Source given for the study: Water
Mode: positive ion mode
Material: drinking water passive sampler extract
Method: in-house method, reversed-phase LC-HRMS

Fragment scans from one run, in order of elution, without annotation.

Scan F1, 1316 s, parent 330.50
strong (>30%): 75.024
medium (5-30%): 76.026 117.073 242.228 286.216 287.221 328.261 328.272

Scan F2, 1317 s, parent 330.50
strong (>30%): 75.026 286.218
medium (5-30%): 76.027 117.073 242.230 287.221 328.272
weak (<5%): 77.022

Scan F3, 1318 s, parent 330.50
strong (>30%): 75.026
medium (5-30%): 76.027 77.021 117.072 242.230 286.221 287.217 287.231 328.264
weak (<5%): 118.071

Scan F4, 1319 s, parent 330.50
strong (>30%): 75.026
medium (5-30%): 76.024 117.073 242.235 286.221 287.224 328.267
weak (<5%): 77.024 286.200 288.217

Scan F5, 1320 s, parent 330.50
strong (>30%): 75.026
medium (5-30%): 117.073 117.081 242.224 286.202 286.221 287.221 328.256 328.277
weak (<5%): 76.026 77.023

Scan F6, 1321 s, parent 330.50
strong (>30%): 75.026
medium (5-30%): 76.025 117.075 286.223 287.215 328.262
weak (<5%): 77.023 242.222

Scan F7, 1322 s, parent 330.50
strong (>30%): 75.026
medium (5-30%): 76.026 117.072 242.224 286.221 328.261
weak (<5%): 77.023 242.237 287.226

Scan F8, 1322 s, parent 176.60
strong (>30%): 82.052
medium (5-30%): 65.038 67.028 67.032 77.038 83.054 83.058 91.053 97.037 97.040 97.043 123.078 124.086 149.022
weak (<5%): 85.040 124.094

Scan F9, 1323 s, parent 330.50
strong (>30%): 75.026
medium (5-30%): 76.026 117.072 242.231 286.224 287.222 328.260

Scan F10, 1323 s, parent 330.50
strong (>30%): 75.026
medium (5-30%): 76.027 77.022 117.072 242.230 286.223 287.219 328.267
weak (<5%): 287.231

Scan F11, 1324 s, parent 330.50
strong (>30%): 75.026
medium (5-30%): 76.025 76.027 117.071 117.078 242.233 286.221 287.217 287.224 328.265 328.270
weak (<5%): 286.240 328.280

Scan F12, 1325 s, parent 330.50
strong (>30%): 75.027
medium (5-30%): 76.027 76.030 117.070 117.075 117.083 242.226 286.211 286.216 286.221 328.253 328.266 328.271 328.276
weak (<5%): 77.021 287.219 287.224 328.261 328.282

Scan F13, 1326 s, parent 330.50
strong (>30%): 75.026
medium (5-30%): 76.025 117.075 242.237 286.228 287.212 287.222 328.262
weak (<5%): 117.083 118.075

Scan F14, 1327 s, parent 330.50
strong (>30%): 75.027 286.221
medium (5-30%): 76.026 77.021 117.072 242.226 287.224 328.264
weak (<5%): 288.227

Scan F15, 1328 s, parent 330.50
strong (>30%): 75.026
medium (5-30%): 76.026 117.073 242.226 286.223 287.219 328.254 328.272
weak (<5%): 77.024

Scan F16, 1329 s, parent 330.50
strong (>30%): 75.025
medium (5-30%): 76.025 117.072 242.226 286.221 287.224 328.264
weak (<5%): 117.081

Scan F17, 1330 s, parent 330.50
strong (>30%): 75.026
medium (5-30%): 76.027 117.072 286.218 287.226 328.267
weak (<5%): 242.235

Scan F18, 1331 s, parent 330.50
strong (>30%): 75.026
medium (5-30%): 75.032 76.025 117.073 286.216 286.225 287.221 328.261 328.277
weak (<5%): 118.072 242.235

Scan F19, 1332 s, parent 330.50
strong (>30%): 75.023 286.218
medium (5-30%): 76.025 77.022 89.059 117.070 118.075 242.224 242.230 287.219 287.229 328.269

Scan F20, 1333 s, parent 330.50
strong (>30%): 75.026
medium (5-30%): 76.026 77.024 117.072 242.231 286.219 287.227 328.259
weak (<5%): 287.212

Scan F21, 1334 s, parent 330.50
strong (>30%): 75.025
medium (5-30%): 76.026 117.072 242.226 286.216 286.226 287.219 328.270

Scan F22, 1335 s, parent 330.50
strong (>30%): 75.026 286.219
medium (5-30%): 76.024 117.073 242.228 287.231 328.264 328.277
weak (<5%): 243.233

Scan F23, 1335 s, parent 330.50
strong (>30%): 75.026
medium (5-30%): 76.027 117.072 242.228 286.223 287.219 287.233 328.269
weak (<5%): 88.058

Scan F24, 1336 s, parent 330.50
strong (>30%): 75.026
medium (5-30%): 76.026 77.023 117.075 286.216 287.207 287.226 328.269
weak (<5%): 242.233

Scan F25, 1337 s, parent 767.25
strong (>30%): 328.267 329.272 695.515 696.524
medium (5-30%): 89.058 133.083 133.093 175.133 281.049 283.270 286.219 330.261 360.231 371.160 429.101 466.319 467.316 644.501 697.518

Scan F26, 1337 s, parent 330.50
strong (>30%): 75.024
medium (5-30%): 76.025 117.073 117.082 242.230 242.239 286.218 287.228 328.261 328.274
weak (<5%): 77.023

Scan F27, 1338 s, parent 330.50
strong (>30%): 75.026 286.221
medium (5-30%): 117.072 242.226 287.219 326.378 328.267
weak (<5%): 76.022 76.029 77.024

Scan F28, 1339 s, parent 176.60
strong (>30%): 82.053
medium (5-30%): 65.039 67.028 67.030 83.055 91.053 97.039 124.088 124.091 124.094 149.022 149.027
weak (<5%): 77.037 81.046 83.051 123.081

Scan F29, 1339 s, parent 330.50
strong (>30%): 75.026
medium (5-30%): 76.029 77.022 98.985 117.075 242.224 286.224 287.222 328.257 328.272

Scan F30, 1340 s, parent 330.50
strong (>30%): 75.026
medium (5-30%): 76.025 117.072 242.233 286.218 287.219 328.274
weak (<5%): 118.075 328.259
